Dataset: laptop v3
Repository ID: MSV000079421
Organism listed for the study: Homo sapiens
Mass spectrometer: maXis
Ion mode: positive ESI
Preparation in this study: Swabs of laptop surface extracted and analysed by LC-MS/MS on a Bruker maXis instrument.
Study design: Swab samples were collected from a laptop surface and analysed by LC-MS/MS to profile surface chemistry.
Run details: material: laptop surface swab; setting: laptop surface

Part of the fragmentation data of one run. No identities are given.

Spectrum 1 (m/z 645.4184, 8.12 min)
611.4219|100
611.9243|74
612.4254|43
612.5204|4
612.9227|8
642.4094|5
643.4482|13

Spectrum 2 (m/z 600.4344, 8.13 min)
115.1116|25
117.0906|30
173.1541|100
174.1575|25
185.1345|30
214.1550|28
231.1958|37
289.2338|15
313.2079|16
317.1761|16
345.2033|22
371.2424|35
387.2760|16
429.2774|31
485.3454|14
488.3273|14
597.4509|14
598.8840|13

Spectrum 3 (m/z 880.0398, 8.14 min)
451.3566|69
452.3569|17
453.3590|3
469.3647|7
877.4037|3
877.5685|4
880.0418|100

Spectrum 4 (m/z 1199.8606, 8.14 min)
162.1333|1
265.9655|1
566.8968|1
617.4302|1
621.4685|1
629.4848|1
693.4373|1
719.8593|1
762.4852|1
1003.6193|1
1145.5344|1
1192.1810|1
1195.7744|1
1196.7815|1
1196.8646|1
1197.8447|2
1197.9996|1
1199.8618|100

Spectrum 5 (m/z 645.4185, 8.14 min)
611.4247|100
611.9272|87
612.4266|24
612.9285|11

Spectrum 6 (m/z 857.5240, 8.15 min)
133.0847|1
299.1306|2
333.2222|1
425.3447|1
429.3782|1
434.3554|1
441.3027|1
517.3793|1
721.4714|1
721.9548|1
773.7770|1
791.5352|1
854.5846|1
855.0476|3
855.4288|1
855.5613|3
855.6333|1
857.5244|100

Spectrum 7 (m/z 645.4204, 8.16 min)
611.4253|100
611.9271|94
612.4286|39
612.9302|13
643.4692|5

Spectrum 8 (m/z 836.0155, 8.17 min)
226.9542|3
362.9283|3
430.9107|1
593.5307|1
611.4376|1
624.7650|1
750.9996|1
791.5200|1
800.0432|2
813.8763|2
818.2729|1
832.3676|2
832.5433|2
832.6014|2
833.0549|2
833.5584|3
834.0597|2
836.0151|100

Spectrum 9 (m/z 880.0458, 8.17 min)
224.8734|16
226.9519|24
430.9133|19
451.3583|33
605.8834|15
822.8410|15
835.9940|17
846.0862|20
846.4984|21
847.0034|19
847.5059|17
848.0184|16
876.5421|19
876.5956|18
877.0895|15
877.5007|19
877.5995|51
880.0415|100

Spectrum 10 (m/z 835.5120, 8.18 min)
158.9592|1
226.9539|3
362.9297|1
430.9124|1
611.9446|1
633.4223|1
801.3516|1
802.0400|1
831.5520|1
831.5973|1
832.3796|1
832.5392|2
832.5767|1
833.0353|4
833.3958|1
833.5641|2
833.9868|1
835.5112|100

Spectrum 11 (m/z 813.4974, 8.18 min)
226.9458|2
240.0748|2
265.9608|2
315.6626|1
573.3879|2
601.3954|1
647.3840|1
781.0269|2
803.0411|2
809.5602|3
809.6364|2
810.5125|2
810.5744|3
811.0224|4
811.2987|1
811.5291|4
811.9064|2
813.4973|100

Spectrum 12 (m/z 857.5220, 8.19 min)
289.1071|6
381.1924|6
430.9126|6
441.2973|14
442.2924|6
493.2528|6
684.1776|6
745.5032|6
792.5757|6
813.5106|8
824.4849|7
824.9797|20
825.4802|8
854.2738|6
854.4002|11
854.5536|10
855.6686|6
857.5233|100

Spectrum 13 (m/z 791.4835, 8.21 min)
133.0842|1
177.1078|1
265.9647|1
365.1323|1
517.3965|1
533.3872|1
655.4481|1
683.0435|1
787.5288|2
787.5635|3
788.5196|3
788.8431|2
788.9313|1
789.0123|4
789.0571|1
789.5290|4
789.5540|5
791.4828|100

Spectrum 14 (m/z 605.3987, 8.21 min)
151.0788|33
161.0599|27
163.0774|24
179.0712|26
189.0509|23
193.1640|18
225.0751|68
226.9465|19
318.1720|27
394.2806|18
433.2539|33
493.2721|24
545.3796|33
546.3953|28
562.8448|18
602.4376|22
603.4220|37
605.4014|100

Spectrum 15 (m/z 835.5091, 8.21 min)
226.9513|30
362.9281|13
430.9227|13
493.2390|7
497.3589|6
611.4150|6
634.8686|7
802.4716|10
831.5309|14
831.5807|8
832.4648|8
832.5433|6
832.5699|7
833.0181|13
833.0598|13
833.5488|14
833.5901|18
835.5060|100

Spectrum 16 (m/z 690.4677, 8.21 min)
151.1057|11
226.9594|11
243.1715|8
261.1539|10
281.0995|8
361.2327|20
380.2475|8
407.2451|8
611.4221|13
611.9428|13
619.9357|12
645.0683|8
668.7795|12
687.4844|17
687.9255|8
688.1195|8
688.4637|22
690.4696|100

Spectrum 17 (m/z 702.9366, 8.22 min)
226.9506|83
227.9601|32
294.9395|35
355.2107|34
361.2341|38
362.9228|42
384.2846|24
417.2204|45
419.2397|54
430.9081|26
633.4653|24
678.3951|24
699.4691|89
699.9678|52
700.4719|68
700.5076|41
700.9760|29
702.9356|100

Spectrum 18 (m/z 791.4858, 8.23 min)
226.9493|2
265.9673|1
283.2778|1
336.2703|1
381.1834|1
455.2670|1
655.4453|1
723.4937|1
787.5515|3
787.8048|1
787.9589|1
788.0182|1
788.5326|3
789.0051|3
789.5247|4
789.8768|1
789.9159|1
791.4833|100

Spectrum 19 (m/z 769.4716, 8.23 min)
158.9655|2
226.9495|6
307.2027|1
362.9218|2
430.9133|3
498.8897|2
513.3798|1
533.3810|2
634.8980|1
735.5062|1
749.9622|1
765.5088|2
766.5001|3
767.0118|5
767.4101|1
767.5026|3
767.7797|1
769.4720|100

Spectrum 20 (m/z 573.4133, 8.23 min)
317.1729|100
318.1752|31
319.1821|9
573.4166|42

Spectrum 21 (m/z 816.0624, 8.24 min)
226.9529|10
505.3871|9
574.4060|7
778.5310|9
779.5256|17
780.0330|11
780.4480|13
780.9612|10
781.4603|10
781.5517|11
790.7432|8
813.5004|87
813.5637|9
813.5773|15
813.6476|8
813.9962|55
814.5042|53
816.0582|100

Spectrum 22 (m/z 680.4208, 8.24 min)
158.9611|23
226.9563|19
327.2128|18
365.1340|41
429.2559|19
573.4258|18
584.4424|18
611.4249|79
611.9409|21
660.9376|18
676.9654|56
677.4570|87
677.4776|100
677.9490|81
678.1475|27
678.1597|44
678.4658|61
680.4216|71

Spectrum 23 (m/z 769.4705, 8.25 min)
226.9523|3
300.1267|1
362.9210|3
415.6704|1
430.9146|3
498.8981|1
692.7590|1
731.4586|1
735.9911|1
765.5005|2
766.0294|2
766.5161|2
767.0039|2
767.1100|1
767.5097|3
767.5330|3
767.5441|3
769.4694|100

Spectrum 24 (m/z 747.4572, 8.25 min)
226.9506|3
435.2224|2
674.4283|1
675.4977|1
679.4623|2
679.5387|2
709.3907|2
710.3848|1
728.9868|1
740.2830|1
743.5346|2
744.2353|2
744.5010|5
744.8441|2
744.9960|6
745.5156|6
745.8091|1
747.4558|100

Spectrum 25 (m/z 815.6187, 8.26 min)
158.9672|1
508.3228|1
533.2759|1
535.3240|1
599.4222|1
612.6938|1
671.4366|1
767.5751|1
779.0344|2
779.5205|1
780.9476|2
786.5343|1
794.8679|1
803.3667|1
813.4945|4
813.5840|2
814.0042|2
815.6180|100

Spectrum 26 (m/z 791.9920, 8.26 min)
517.4129|10
519.4088|10
548.4135|11
618.3669|10
706.4859|9
755.4432|10
758.4492|12
762.1144|10
788.4545|10
788.5369|19
788.6453|12
788.6909|15
788.9903|17
789.5629|33
789.8322|11
789.8734|12
789.9869|15
791.9859|100

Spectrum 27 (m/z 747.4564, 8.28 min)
226.9491|5
299.1335|3
313.1833|2
401.2201|3
517.3806|2
547.3568|2
679.5269|3
679.5576|3
680.5524|2
743.5010|3
743.5464|2
744.0237|2
744.3488|4
744.5065|7
744.9826|4
745.3489|2
745.5222|7
747.4567|100

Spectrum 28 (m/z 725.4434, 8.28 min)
226.9500|2
268.9519|1
522.3242|1
640.4479|1
641.4535|2
661.5035|1
685.4327|2
686.4509|1
689.4759|1
694.9323|2
721.4978|1
722.1395|1
722.4712|3
722.9820|2
723.4774|2
723.5209|1
723.5342|2
725.4424|100

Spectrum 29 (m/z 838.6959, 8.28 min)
158.9645|18
217.1835|18
226.9479|100
265.9561|16
337.2400|19
360.9693|16
365.1293|20
366.1254|20
430.9041|17
668.1223|16
801.5471|18
802.5458|25
803.8624|15
810.0288|20
835.4925|18
835.9975|17
836.5634|20
837.0498|23

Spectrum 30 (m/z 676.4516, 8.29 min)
265.9647|6
323.2566|11
379.2885|8
469.9285|7
608.4631|7
611.4145|10
640.4440|100
640.9451|80
641.4470|37
641.9500|9
642.4478|6
673.4557|25
673.5148|21
673.9324|7
674.4671|14
674.5079|13
674.7820|7
676.4534|79
